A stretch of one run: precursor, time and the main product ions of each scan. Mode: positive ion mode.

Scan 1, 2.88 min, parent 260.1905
    (118.081; 13)
    (130.069; 16)
    (133.059; 11)
    (146.065; 15)
    (156.095; 11)
    (158.068; 14)
    (159.074; 34)
    (160.070; 17)
    (171.067; 12)
    (172.081; 23)
    (175.066; 100)
    (176.076; 16)
    (183.110; 14)
    (186.089; 17)

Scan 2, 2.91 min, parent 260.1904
    (118.074; 12)
    (120.062; 11)
    (146.068; 15)
    (147.071; 12)
    (148.085; 17)
    (157.092; 10)
    (159.070; 63)
    (160.082; 13)
    (161.079; 15)
    (172.082; 34)
    (173.090; 9)
    (175.066; 100)
    (176.072; 10)
    (184.060; 20)
    (186.095; 28)
    (187.099; 16)
    (188.075; 35)
    (189.075; 12)
    (202.108; 17)
    (242.165; 10)
    (245.170; 10)
    (246.089; 17)
    (258.189; 17)

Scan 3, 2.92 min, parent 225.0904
    (77.044; 6)
    (116.982; 6)
    (129.046; 5)
    (130.047; 4)
    (146.068; 6)
    (147.063; 3)
    (151.981; 4)
    (152.052; 8)
    (171.054; 6)
    (179.064; 100)
    (180.070; 13)
    (181.077; 11)
    (196.098; 4)
    (197.086; 5)
    (207.058; 44)
    (208.060; 8)
    (210.140; 4)

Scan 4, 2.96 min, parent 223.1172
    (123.085; 9)
    (129.054; 7)
    (152.060; 12)
    (153.060; 5)
    (155.077; 7)
    (170.060; 6)
    (171.050; 8)
    (177.097; 8)
    (178.054; 8)
    (179.067; 100)
    (180.064; 18)
    (182.085; 6)
    (197.075; 13)
    (207.060; 85)

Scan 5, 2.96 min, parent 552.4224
    (86.102; 6)
    (98.065; 7)
    (111.082; 6)
    (126.059; 6)
    (183.156; 30)
    (184.155; 5)
    (211.150; 32)
    (212.156; 4)
    (227.112; 4)
    (229.159; 100)
    (230.169; 14)
    (231.096; 5)
    (261.128; 8)
    (265.850; 11)
    (278.234; 4)
    (282.171; 4)
    (296.240; 10)
    (308.204; 5)
    (323.179; 6)
    (324.224; 7)
    (328.160; 6)
    (342.247; 4)
    (367.224; 5)
    (407.211; 5)
    (410.149; 4)
    (414.680; 9)
    (417.189; 10)
    (422.282; 5)
    (435.070; 4)
    (435.296; 8)
    (439.294; 8)
    (444.225; 5)
    (488.227; 4)
    (519.167; 4)
    (535.414; 6)

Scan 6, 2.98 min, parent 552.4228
    (70.073; 6)
    (86.102; 4)
    (183.155; 25)
    (196.116; 3)
    (211.150; 63)
    (213.117; 4)
    (224.143; 4)
    (229.159; 100)
    (230.162; 8)
    (232.163; 4)
    (236.221; 3)
    (244.129; 5)
    (301.209; 3)
    (306.216; 4)
    (324.232; 15)
    (325.240; 4)
    (326.223; 4)
    (342.244; 14)
    (358.277; 3)
    (388.195; 3)
    (439.286; 7)

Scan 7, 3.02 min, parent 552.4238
    (70.071; 4)
    (86.101; 3)
    (183.154; 30)
    (184.155; 5)
    (211.148; 33)
    (212.153; 4)
    (229.160; 100)
    (230.163; 15)
    (324.231; 7)
    (342.247; 4)
    (393.291; 3)
    (439.297; 6)

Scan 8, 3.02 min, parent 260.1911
    (130.069; 29)
    (132.046; 26)
    (146.065; 46)
    (159.073; 75)
    (160.078; 19)
    (162.059; 55)
    (172.080; 33)
    (174.073; 31)
    (175.068; 100)
    (176.072; 42)
    (183.067; 25)
    (184.077; 23)
    (186.081; 26)
    (188.079; 43)
    (198.102; 19)
    (206.085; 18)
    (214.113; 16)

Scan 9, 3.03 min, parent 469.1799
    (86.101; 5)
    (120.084; 12)
    (180.985; 6)
    (209.143; 5)
    (219.132; 10)
    (222.134; 7)
    (224.082; 5)
    (231.096; 8)
    (241.035; 7)
    (241.154; 6)
    (246.067; 100)
    (247.071; 20)
    (257.099; 7)
    (299.066; 7)
    (312.181; 6)
    (319.259; 9)
    (341.266; 7)
    (366.198; 6)
    (436.119; 10)

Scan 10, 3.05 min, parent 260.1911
    (123.127; 11)
    (124.980; 7)
    (146.061; 28)
    (147.073; 13)
    (148.070; 11)
    (156.087; 7)
    (158.068; 13)
    (159.073; 70)
    (160.078; 12)
    (162.069; 9)
    (163.076; 8)
    (172.080; 31)
    (173.086; 10)
    (174.081; 8)
    (175.069; 100)
    (176.068; 15)
    (182.111; 10)
    (184.095; 7)
    (186.095; 49)
    (187.134; 6)
    (188.079; 37)
    (189.071; 6)
    (190.086; 7)
    (214.132; 6)
    (215.122; 8)
    (243.178; 7)
    (258.186; 21)

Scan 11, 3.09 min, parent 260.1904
    (105.052; 12)
    (130.069; 14)
    (145.053; 8)
    (146.064; 10)
    (147.074; 33)
    (158.068; 24)
    (159.073; 85)
    (160.087; 10)
    (162.060; 25)
    (172.084; 15)
    (175.067; 100)
    (176.080; 8)
    (177.080; 10)
    (183.076; 11)
    (184.077; 11)
    (186.089; 26)
    (188.073; 49)
    (189.075; 13)
    (202.088; 20)
    (217.090; 9)
    (242.166; 9)
    (242.761; 12)
    (243.158; 21)
    (252.946; 11)
    (258.157; 19)

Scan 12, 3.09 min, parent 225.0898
    (150.039; 6)
    (171.042; 5)
    (178.049; 7)
    (179.066; 100)
    (180.065; 19)
    (181.079; 8)
    (197.081; 5)
    (207.062; 43)

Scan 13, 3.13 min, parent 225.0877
    (120.050; 9)
    (150.031; 4)
    (152.060; 6)
    (153.050; 11)
    (158.060; 4)
    (178.031; 14)
    (179.064; 100)
    (180.065; 22)
    (184.086; 6)
    (195.055; 6)
    (197.079; 12)
    (202.968; 6)
    (206.772; 4)
    (207.058; 21)
    (213.918; 6)

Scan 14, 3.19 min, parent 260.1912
    (104.055; 6)
    (105.039; 7)
    (130.069; 7)
    (144.087; 6)
    (146.068; 16)
    (147.076; 13)
    (147.194; 5)
    (148.077; 6)
    (158.074; 5)
    (159.071; 88)
    (160.086; 5)
    (162.056; 12)
    (163.059; 5)
    (171.117; 6)
    (172.081; 24)
    (173.090; 10)
    (174.063; 4)
    (175.069; 100)
    (176.071; 24)
    (185.082; 8)
    (186.082; 9)
    (187.099; 4)
    (188.078; 24)
    (189.074; 7)
    (200.067; 6)
    (201.128; 5)
    (214.132; 5)
    (228.140; 5)
    (240.136; 6)
    (257.961; 5)
    (258.161; 4)

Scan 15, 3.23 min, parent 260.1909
    (104.051; 4)
    (120.084; 4)
    (130.066; 5)
    (144.041; 4)
    (146.064; 15)
    (147.073; 22)
    (158.068; 3)
    (159.073; 47)
    (160.078; 15)
    (161.088; 5)
    (162.055; 8)
    (163.059; 8)
    (172.084; 19)
    (174.090; 5)
    (175.069; 100)
    (176.065; 16)
    (177.080; 3)
    (184.080; 14)
    (185.082; 10)
    (186.098; 23)
    (187.064; 3)
    (188.075; 25)
    (189.081; 14)
    (198.103; 6)
    (204.114; 4)
    (214.123; 6)
    (230.128; 5)
    (245.061; 5)
    (258.184; 4)

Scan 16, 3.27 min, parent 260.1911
    (103.063; 3)
    (116.053; 5)
    (119.073; 4)
    (130.069; 4)
    (133.059; 4)
    (134.061; 5)
    (144.052; 4)
    (145.060; 4)
    (146.064; 19)
    (147.073; 28)
    (148.073; 6)
    (158.067; 6)
    (159.073; 33)
    (160.074; 8)
    (162.060; 10)
    (163.059; 9)
    (168.095; 5)
    (172.080; 9)
    (175.066; 100)
    (176.072; 13)
    (184.077; 4)
    (186.097; 33)
    (187.099; 5)
    (188.074; 11)
    (189.084; 9)
    (190.087; 3)
    (198.091; 4)
    (200.119; 3)
    (214.128; 4)
    (225.951; 5)
    (242.156; 3)
    (258.154; 4)

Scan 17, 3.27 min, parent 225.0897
    (129.046; 6)
    (152.054; 10)
    (159.079; 5)
    (170.060; 5)
    (179.064; 100)
    (180.069; 17)
    (207.060; 31)
    (209.061; 4)

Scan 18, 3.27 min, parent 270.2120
    (131.067; 14)
    (145.053; 20)
    (148.031; 13)
    (159.073; 100)
    (168.087; 15)
    (168.145; 19)
    (172.072; 39)
    (184.080; 41)
    (185.087; 29)
    (186.094; 17)
    (196.080; 17)
    (199.100; 17)
    (202.124; 20)
    (211.121; 13)
    (251.125; 13)
    (259.876; 36)

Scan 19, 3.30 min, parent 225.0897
    (130.069; 4)
    (152.053; 11)
    (153.058; 4)
    (159.072; 4)
    (171.063; 3)
    (179.064; 100)
    (180.066; 25)
    (181.082; 3)
    (197.078; 5)
    (207.059; 48)
    (208.059; 14)
    (209.060; 4)

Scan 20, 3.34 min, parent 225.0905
    (152.054; 13)
    (153.053; 5)
    (170.064; 4)
    (171.062; 4)
    (179.065; 100)
    (180.067; 16)
    (197.076; 6)
    (207.060; 38)
    (208.062; 7)

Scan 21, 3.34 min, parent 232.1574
    (130.091; 7)
    (143.078; 7)
    (144.052; 10)
    (146.063; 6)
    (147.071; 6)
    (158.065; 18)
    (159.070; 100)
    (160.070; 13)
    (162.057; 16)
    (172.076; 20)
    (173.078; 5)
    (174.098; 8)
    (175.067; 41)
    (181.105; 9)
    (186.095; 62)
    (187.079; 7)
    (188.103; 6)
    (204.140; 9)
    (230.205; 6)

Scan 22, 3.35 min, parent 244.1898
    (146.060; 8)
    (158.065; 12)
    (159.074; 100)
    (160.078; 21)
    (162.059; 10)
    (172.078; 36)
    (174.106; 8)
    (175.066; 9)
    (184.076; 16)
    (185.085; 13)
    (197.090; 13)
    (198.093; 12)
    (213.116; 9)

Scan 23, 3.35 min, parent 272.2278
    (145.052; 16)
    (146.056; 14)
    (156.078; 16)
    (159.072; 96)
    (160.066; 23)
    (168.087; 21)
    (172.081; 81)
    (173.093; 33)
    (175.061; 26)
    (176.080; 13)
    (184.076; 97)
    (185.081; 51)
    (186.097; 15)
    (199.081; 18)
    (201.092; 14)
    (236.005; 21)
    (256.139; 19)
    (270.070; 12)
    (270.191; 100)

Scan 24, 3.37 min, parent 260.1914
    (130.067; 5)
    (133.055; 3)
    (136.083; 4)
    (144.046; 7)
    (146.066; 26)
    (147.070; 16)
    (158.061; 10)
    (159.071; 36)
    (160.080; 9)
    (162.059; 15)
    (167.072; 4)
    (172.079; 9)
    (173.084; 6)
    (174.062; 3)
    (175.068; 100)
    (176.073; 10)
    (186.091; 18)
    (188.077; 26)
    (189.082; 10)
    (258.152; 15)

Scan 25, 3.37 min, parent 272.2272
    (147.079; 15)
    (159.070; 92)
    (160.074; 8)
    (168.083; 27)
    (172.081; 50)
    (173.099; 20)
    (175.058; 16)
    (177.037; 18)
    (182.111; 11)
    (184.081; 52)
    (185.080; 39)
    (186.097; 15)
    (198.090; 17)
    (249.098; 17)
    (270.190; 100)

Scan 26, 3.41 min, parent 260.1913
    (120.049; 3)
    (130.069; 7)
    (146.066; 22)
    (147.074; 22)
    (158.062; 5)
    (159.074; 51)
    (162.062; 23)
    (172.082; 16)
    (173.088; 4)
    (175.069; 100)
    (176.073; 24)
    (184.084; 5)
    (186.090; 9)
    (187.098; 4)
    (188.078; 9)
    (200.111; 4)
    (200.957; 4)
    (202.088; 4)
    (242.146; 5)
    (258.156; 11)

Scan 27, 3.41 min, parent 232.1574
    (130.069; 7)
    (133.047; 7)
    (146.064; 16)
    (147.072; 12)
    (159.069; 8)
    (167.048; 9)
    (175.069; 100)
    (176.072; 16)
    (188.099; 7)
    (190.093; 8)
    (230.154; 8)

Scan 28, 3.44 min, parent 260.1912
    (84.964; 4)
    (89.044; 5)
    (120.049; 4)
    (130.069; 8)
    (132.047; 5)
    (134.069; 6)
    (144.047; 7)
    (146.064; 10)
    (147.073; 32)
    (148.078; 4)
    (158.066; 14)
    (159.073; 80)
    (160.073; 4)
    (162.058; 30)
    (163.068; 4)
    (166.077; 4)
    (172.081; 23)
    (173.082; 15)
    (175.068; 100)
    (176.068; 15)
    (177.071; 4)
    (183.067; 3)
    (184.087; 4)
    (186.091; 32)
    (187.082; 3)
    (188.075; 21)
    (189.083; 19)
    (200.108; 4)
    (202.097; 5)
    (203.095; 5)
    (215.132; 4)
    (242.151; 6)
    (258.161; 11)

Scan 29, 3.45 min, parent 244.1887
    (97.108; 14)
    (110.123; 8)
    (130.069; 9)
    (132.061; 11)
    (146.060; 11)
    (158.060; 21)
    (159.072; 100)
    (160.077; 39)
    (163.149; 9)
    (169.088; 13)
    (172.083; 57)
    (176.080; 10)
    (180.181; 13)
    (184.078; 76)
    (185.088; 19)
    (186.091; 11)
    (188.081; 9)
    (202.093; 13)
    (242.159; 9)

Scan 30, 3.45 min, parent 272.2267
    (146.060; 12)
    (154.063; 14)
    (159.075; 100)
    (160.078; 21)
    (168.093; 24)
    (172.084; 41)
    (173.084; 27)
    (175.071; 11)
    (184.079; 77)
    (185.088; 83)
    (186.098; 11)
    (188.077; 25)
    (193.979; 12)
    (198.090; 12)
    (200.079; 15)
    (212.113; 14)
    (230.051; 14)
    (242.156; 9)
    (256.160; 16)
    (260.164; 10)
    (268.977; 9)
    (270.190; 96)

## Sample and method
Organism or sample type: Pseudomonas aeruginosa
MS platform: microTOF LC
Study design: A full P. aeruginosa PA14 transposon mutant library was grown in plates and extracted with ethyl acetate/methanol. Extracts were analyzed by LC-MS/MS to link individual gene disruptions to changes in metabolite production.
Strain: PA14
Extract: ethyl acetate/methanol
Genotype: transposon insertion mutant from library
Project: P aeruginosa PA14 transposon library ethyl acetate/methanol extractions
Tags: proteomics
